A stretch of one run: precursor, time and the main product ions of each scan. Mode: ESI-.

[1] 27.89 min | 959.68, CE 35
mz 913.38 abund 100
mz 903.04 abund 75
mz 941.56 abund 48
mz 849.10 abund 12

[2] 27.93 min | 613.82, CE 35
mz 596.90 abund 100
mz 613.72 abund 62
mz 523.89 abund 46
mz 595.42 abund 41
mz 590.62 abund 38
mz 596.03 abund 30
mz 599.83 abund 21
mz 525.86 abund 19
mz 350.00 abund 12
mz 583.74 abund 11

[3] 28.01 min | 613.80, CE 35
mz 590.20 abund 100
mz 567.46 abund 73
mz 604.80 abund 53
mz 568.93 abund 39
mz 582.80 abund 26
mz 595.73 abund 24
mz 597.69 abund 15
mz 605.70 abund 14
mz 537.25 abund 11
mz 570.69 abund 11

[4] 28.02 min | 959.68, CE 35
mz 941.58 abund 100
mz 883.41 abund 83
mz 931.68 abund 55
mz 890.65 abund 34
mz 744.76 abund 30

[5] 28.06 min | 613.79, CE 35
mz 605.44 abund 100
mz 594.97 abund 73
mz 526.14 abund 36
mz 507.66 abund 31
mz 535.34 abund 24
mz 368.25 abund 21
mz 596.00 abund 19
mz 320.62 abund 19
mz 572.89 abund 16
mz 524.06 abund 13
mz 568.16 abund 12
mz 592.96 abund 11

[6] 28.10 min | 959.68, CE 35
mz 936.65 abund 100
mz 941.71 abund 75
mz 913.64 abund 66
mz 797.96 abund 65
mz 897.61 abund 34
mz 949.93 abund 19

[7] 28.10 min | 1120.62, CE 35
mz 1079.50 abund 100

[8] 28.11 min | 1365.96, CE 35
mz 1106.00 abund 100
mz 1206.08 abund 57

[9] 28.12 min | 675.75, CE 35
mz 657.97 abund 100
mz 370.47 abund 64
mz 626.83 abund 28
mz 640.46 abund 27
mz 602.96 abund 22
mz 633.01 abund 19
mz 652.26 abund 16
mz 630.07 abund 15

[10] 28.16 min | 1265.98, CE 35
mz 1105.91 abund 100
mz 1119.93 abund 17

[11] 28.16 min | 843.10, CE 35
mz 824.73 abund 100
mz 796.84 abund 61
mz 697.13 abund 25
mz 800.62 abund 10

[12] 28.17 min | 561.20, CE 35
mz 552.50 abund 100
mz 514.90 abund 53
mz 516.28 abund 44
mz 540.35 abund 36
mz 542.79 abund 27
mz 517.00 abund 20
mz 489.35 abund 20
mz 515.67 abund 17
mz 487.04 abund 13
mz 531.60 abund 8
mz 471.63 abund 7
mz 363.20 abund 6
mz 529.23 abund 5
mz 415.15 abund 5
mz 499.76 abund 4

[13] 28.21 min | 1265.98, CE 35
mz 1106.01 abund 100
mz 1006.20 abund 17
mz 1202.70 abund 4

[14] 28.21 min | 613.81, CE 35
mz 595.81 abund 100
mz 567.83 abund 90
mz 593.86 abund 83
mz 499.64 abund 44
mz 524.98 abund 25
mz 424.92 abund 22
mz 577.72 abund 21
mz 581.38 abund 13

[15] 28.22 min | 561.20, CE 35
mz 514.82 abund 100
mz 472.99 abund 98
mz 516.97 abund 82
mz 551.98 abund 63
mz 537.94 abund 57
mz 560.95 abund 54
mz 517.82 abund 53
mz 470.95 abund 37
mz 533.34 abund 37
mz 498.81 abund 36
mz 538.58 abund 33
mz 498.11 abund 28
mz 475.94 abund 23
mz 535.00 abund 23
mz 372.85 abund 18
mz 545.15 abund 18
mz 546.11 abund 17
mz 542.88 abund 16
mz 534.10 abund 13
mz 486.89 abund 11
mz 496.97 abund 10
mz 527.80 abund 10

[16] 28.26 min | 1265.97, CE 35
mz 1105.96 abund 100
mz 1005.94 abund 32

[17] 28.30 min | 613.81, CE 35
mz 595.90 abund 100
mz 540.65 abund 63
mz 590.69 abund 40
mz 584.55 abund 32
mz 596.73 abund 31
mz 552.39 abund 25
mz 613.62 abund 24
mz 452.14 abund 23
mz 523.61 abund 12
mz 605.49 abund 11
mz 604.70 abund 10

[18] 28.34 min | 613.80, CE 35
mz 550.18 abund 100
mz 594.97 abund 71
mz 569.46 abund 48
mz 586.21 abund 48
mz 505.79 abund 37
mz 524.05 abund 30
mz 604.91 abund 24
mz 581.26 abund 20
mz 523.04 abund 15
mz 568.79 abund 13
mz 468.15 abund 12
mz 590.69 abund 9
mz 596.03 abund 9

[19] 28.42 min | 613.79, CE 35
mz 591.78 abund 100
mz 604.82 abund 73
mz 567.66 abund 52
mz 577.49 abund 35
mz 510.26 abund 20
mz 566.92 abund 19
mz 545.11 abund 18
mz 596.74 abund 16

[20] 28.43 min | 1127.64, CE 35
mz 1073.17 abund 100

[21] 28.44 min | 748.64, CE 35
mz 726.36 abund 100
mz 704.87 abund 92
mz 702.70 abund 75
mz 730.47 abund 27
mz 674.40 abund 22
mz 677.24 abund 17
mz 665.05 abund 9

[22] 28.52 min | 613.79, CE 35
mz 604.70 abund 100
mz 545.89 abund 58
mz 595.41 abund 46
mz 596.17 abund 37
mz 396.92 abund 36
mz 591.27 abund 36
mz 577.81 abund 32
mz 567.94 abund 30
mz 569.63 abund 27
mz 566.85 abund 10
mz 572.57 abund 7

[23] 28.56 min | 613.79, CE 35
mz 539.98 abund 100
mz 451.21 abund 81
mz 595.77 abund 80
mz 567.96 abund 49
mz 566.89 abund 45
mz 608.94 abund 41
mz 457.97 abund 37
mz 605.89 abund 36
mz 525.77 abund 31
mz 604.19 abund 29
mz 467.99 abund 27
mz 328.85 abund 23
mz 469.72 abund 20
mz 586.30 abund 17
mz 570.43 abund 16
mz 535.78 abund 15
mz 596.72 abund 14
mz 613.63 abund 10
mz 545.64 abund 9

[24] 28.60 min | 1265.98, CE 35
mz 1105.83 abund 100

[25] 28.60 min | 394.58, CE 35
mz 307.09 abund 100
mz 326.91 abund 46
mz 376.37 abund 44
mz 318.93 abund 39
mz 329.90 abund 37
mz 387.97 abund 32
mz 323.64 abund 22
mz 347.98 abund 21
mz 122.71 abund 17
mz 377.47 abund 17
mz 334.86 abund 16
mz 352.85 abund 13
mz 294.32 abund 10

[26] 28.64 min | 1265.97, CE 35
mz 1105.86 abund 100
mz 906.39 abund 19
mz 1177.52 abund 6

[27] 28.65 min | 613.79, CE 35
mz 595.85 abund 100
mz 603.41 abund 35
mz 537.80 abund 25
mz 590.19 abund 19
mz 605.16 abund 10

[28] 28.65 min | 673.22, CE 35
mz 654.60 abund 100
mz 653.01 abund 33
mz 629.59 abund 29
mz 605.47 abund 20
mz 626.92 abund 14
mz 585.37 abund 13
mz 438.64 abund 12
mz 609.89 abund 10

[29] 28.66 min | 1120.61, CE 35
mz 1058.38 abund 100

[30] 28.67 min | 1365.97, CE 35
mz 1319.73 abund 100
mz 1206.15 abund 36

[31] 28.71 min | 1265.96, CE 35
mz 1105.96 abund 100

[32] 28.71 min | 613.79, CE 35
mz 521.13 abund 100
mz 567.95 abund 89
mz 607.18 abund 84
mz 523.83 abund 69
mz 552.72 abund 54
mz 590.60 abund 45
mz 427.09 abund 42
mz 509.85 abund 40
mz 604.40 abund 39
mz 524.68 abund 35
mz 566.10 abund 19

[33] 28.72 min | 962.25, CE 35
mz 899.64 abund 100
mz 933.46 abund 56
mz 934.23 abund 39
mz 962.54 abund 26

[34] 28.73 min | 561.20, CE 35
mz 518.60 abund 100
mz 532.08 abund 52
mz 514.85 abund 50
mz 516.02 abund 36
mz 542.55 abund 34
mz 469.97 abund 27
mz 517.04 abund 26
mz 543.63 abund 17
mz 353.10 abund 11
mz 426.05 abund 11
mz 496.73 abund 8
mz 533.26 abund 8
mz 472.85 abund 5

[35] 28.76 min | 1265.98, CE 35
mz 1106.01 abund 100
mz 1006.04 abund 14

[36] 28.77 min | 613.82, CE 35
mz 590.04 abund 100
mz 578.36 abund 87
mz 567.67 abund 63
mz 571.14 abund 59
mz 581.56 abund 58
mz 532.87 abund 27
mz 568.46 abund 25
mz 545.48 abund 24
mz 569.71 abund 19
mz 529.89 abund 18
mz 530.63 abund 14

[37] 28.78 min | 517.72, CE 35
mz 497.27 abund 100
mz 499.86 abund 28
mz 471.69 abund 23
mz 455.14 abund 23
mz 271.37 abund 19
mz 232.95 abund 15

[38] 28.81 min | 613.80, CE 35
mz 604.14 abund 100
mz 591.16 abund 66
mz 568.00 abund 61
mz 595.22 abund 53
mz 571.03 abund 51
mz 595.99 abund 48
mz 567.32 abund 29
mz 598.05 abund 27
mz 328.81 abund 23
mz 592.40 abund 22
mz 551.88 abund 13
mz 555.35 abund 12
mz 510.19 abund 11

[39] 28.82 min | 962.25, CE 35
mz 868.83 abund 100
mz 943.79 abund 54
mz 872.90 abund 46
mz 911.84 abund 35
mz 578.97 abund 16

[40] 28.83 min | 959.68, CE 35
mz 911.03 abund 100
mz 936.03 abund 67
mz 895.71 abund 28
mz 675.74 abund 24

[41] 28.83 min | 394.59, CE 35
mz 377.02 abund 100
mz 375.96 abund 79
mz 386.41 abund 62
mz 385.35 abund 57
mz 372.11 abund 41
mz 302.89 abund 27
mz 349.96 abund 24
mz 259.13 abund 23
mz 279.69 abund 20
mz 234.71 abund 19
mz 327.21 abund 16
mz 230.35 abund 13
mz 348.30 abund 12
mz 350.91 abund 12
mz 364.95 abund 11

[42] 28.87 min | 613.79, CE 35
mz 549.99 abund 100
mz 576.69 abund 82
mz 595.89 abund 79
mz 568.02 abund 51
mz 566.98 abund 45
mz 591.84 abund 38
mz 569.84 abund 26
mz 552.19 abund 26
mz 492.23 abund 23
mz 577.71 abund 17
mz 520.94 abund 10

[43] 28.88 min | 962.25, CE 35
mz 924.12 abund 100
mz 962.40 abund 37
mz 917.88 abund 21

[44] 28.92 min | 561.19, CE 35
mz 542.98 abund 100
mz 552.59 abund 85
mz 515.18 abund 84
mz 469.06 abund 68
mz 382.74 abund 53
mz 498.39 abund 47
mz 551.89 abund 46
mz 543.65 abund 36
mz 298.89 abund 32
mz 525.89 abund 31
mz 505.97 abund 25
mz 539.41 abund 20
mz 517.45 abund 17
mz 492.47 abund 17
mz 499.06 abund 16
mz 490.97 abund 15
mz 425.17 abund 12
mz 519.45 abund 10
mz 529.05 abund 9

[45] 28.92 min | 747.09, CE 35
mz 700.60 abund 100
mz 739.61 abund 92
mz 728.51 abund 74
mz 654.90 abund 29
mz 684.59 abund 25
mz 662.58 abund 22
mz 595.44 abund 21
mz 723.40 abund 20
mz 588.89 abund 19
mz 738.22 abund 14
mz 718.45 abund 12
mz 710.82 abund 12
mz 642.63 abund 10

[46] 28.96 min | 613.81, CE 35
mz 548.82 abund 100
mz 587.19 abund 98
mz 604.38 abund 49
mz 594.75 abund 41
mz 493.07 abund 39
mz 399.41 abund 36
mz 478.28 abund 34
mz 577.95 abund 20
mz 523.85 abund 10
mz 522.91 abund 10

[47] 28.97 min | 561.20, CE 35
mz 516.63 abund 100
mz 515.28 abund 91
mz 531.01 abund 69
mz 542.59 abund 58
mz 551.64 abund 52
mz 543.46 abund 46
mz 546.80 abund 38
mz 537.83 abund 31
mz 414.95 abund 27
mz 488.86 abund 20
mz 531.82 abund 15
mz 532.91 abund 14
mz 552.37 abund 13
mz 470.91 abund 10
mz 465.23 abund 8
mz 502.83 abund 8

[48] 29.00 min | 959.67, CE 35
mz 895.23 abund 100
mz 941.30 abund 24

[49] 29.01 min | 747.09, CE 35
mz 728.65 abund 100
mz 656.64 abund 79
mz 654.80 abund 58
mz 700.94 abund 49
mz 600.02 abund 29
mz 523.05 abund 12

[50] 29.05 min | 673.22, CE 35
mz 650.44 abund 100
mz 657.87 abund 93
mz 649.75 abund 78
mz 627.09 abund 76
mz 626.45 abund 74
mz 654.17 abund 61
mz 628.06 abund 52
mz 629.08 abund 35
mz 442.81 abund 27
mz 485.05 abund 18
mz 584.63 abund 18

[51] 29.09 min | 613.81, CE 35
mz 589.78 abund 100
mz 595.65 abund 77
mz 567.24 abund 61
mz 581.95 abund 53
mz 569.64 abund 51
mz 591.31 abund 38
mz 528.80 abund 37
mz 593.53 abund 34
mz 567.86 abund 29
mz 524.20 abund 27
mz 592.54 abund 25
mz 571.05 abund 9

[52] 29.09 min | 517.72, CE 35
mz 498.83 abund 100
mz 499.78 abund 79
mz 494.39 abund 77
mz 448.97 abund 69
mz 371.34 abund 55
mz 443.77 abund 47
mz 473.79 abund 43
mz 491.09 abund 34
mz 474.79 abund 34
mz 428.15 abund 24
mz 495.24 abund 16
mz 260.81 abund 15
mz 459.90 abund 14
mz 450.19 abund 12
mz 485.19 abund 10
mz 470.96 abund 9

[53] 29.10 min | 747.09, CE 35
mz 729.33 abund 100
mz 731.99 abund 51
mz 641.48 abund 31
mz 700.65 abund 28
mz 381.07 abund 14
mz 656.78 abund 10
mz 702.58 abund 9
mz 672.53 abund 8

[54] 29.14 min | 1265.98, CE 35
mz 1106.11 abund 100
mz 1005.86 abund 9
mz 639.76 abund 8
mz 337.55 abund 6
mz 581.10 abund 4

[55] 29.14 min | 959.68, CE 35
mz 941.69 abund 100
mz 952.72 abund 30

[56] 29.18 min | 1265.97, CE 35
mz 1105.97 abund 100
mz 1247.28 abund 7

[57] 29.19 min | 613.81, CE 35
mz 567.81 abund 100
mz 582.33 abund 87
mz 590.98 abund 48
mz 478.06 abund 41
mz 578.07 abund 35
mz 595.19 abund 24
mz 596.75 abund 17

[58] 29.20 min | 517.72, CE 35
mz 466.76 abund 100
mz 450.37 abund 90
mz 508.37 abund 63
mz 471.90 abund 51
mz 260.97 abund 42
mz 233.32 abund 27
mz 401.08 abund 24
mz 473.65 abund 24
mz 499.77 abund 23
mz 429.92 abund 23
mz 493.88 abund 19
mz 313.97 abund 16
mz 445.42 abund 16
mz 454.85 abund 14

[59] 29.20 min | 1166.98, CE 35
mz 1006.13 abund 100
mz 1006.99 abund 70
mz 1110.79 abund 10
mz 1137.11 abund 9

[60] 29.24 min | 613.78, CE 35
mz 567.90 abund 100
mz 595.20 abund 81
mz 551.55 abund 59
mz 596.02 abund 54
mz 467.69 abund 53
mz 539.97 abund 49
mz 613.45 abund 45
mz 546.76 abund 33
mz 496.10 abund 29
mz 599.85 abund 24
mz 564.04 abund 22
mz 570.06 abund 19
mz 542.46 abund 19
mz 586.01 abund 18
mz 476.24 abund 17
mz 586.76 abund 16
mz 590.51 abund 11

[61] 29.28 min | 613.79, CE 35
mz 569.72 abund 100
mz 501.29 abund 76
mz 600.37 abund 68
mz 595.87 abund 55
mz 515.12 abund 42
mz 604.75 abund 35
mz 567.58 abund 21
mz 482.93 abund 21
mz 351.22 abund 21
mz 613.80 abund 19

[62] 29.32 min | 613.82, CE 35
mz 590.84 abund 100
mz 596.12 abund 44
mz 595.13 abund 23
mz 546.91 abund 17
mz 567.95 abund 13
mz 526.41 abund 12
mz 565.08 abund 11
mz 480.35 abund 6
mz 556.79 abund 4

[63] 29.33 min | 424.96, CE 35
mz 378.92 abund 100
mz 406.70 abund 60
mz 380.76 abund 60
mz 352.95 abund 59
mz 350.99 abund 49
mz 360.93 abund 41
mz 278.89 abund 38
mz 312.95 abund 30
mz 362.75 abund 25
mz 340.75 abund 22
mz 319.34 abund 15
mz 408.22 abund 15
mz 381.86 abund 10

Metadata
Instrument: LTQ-FT (Thermo Fisher Scientific)
Sample: blank or medium control
Title: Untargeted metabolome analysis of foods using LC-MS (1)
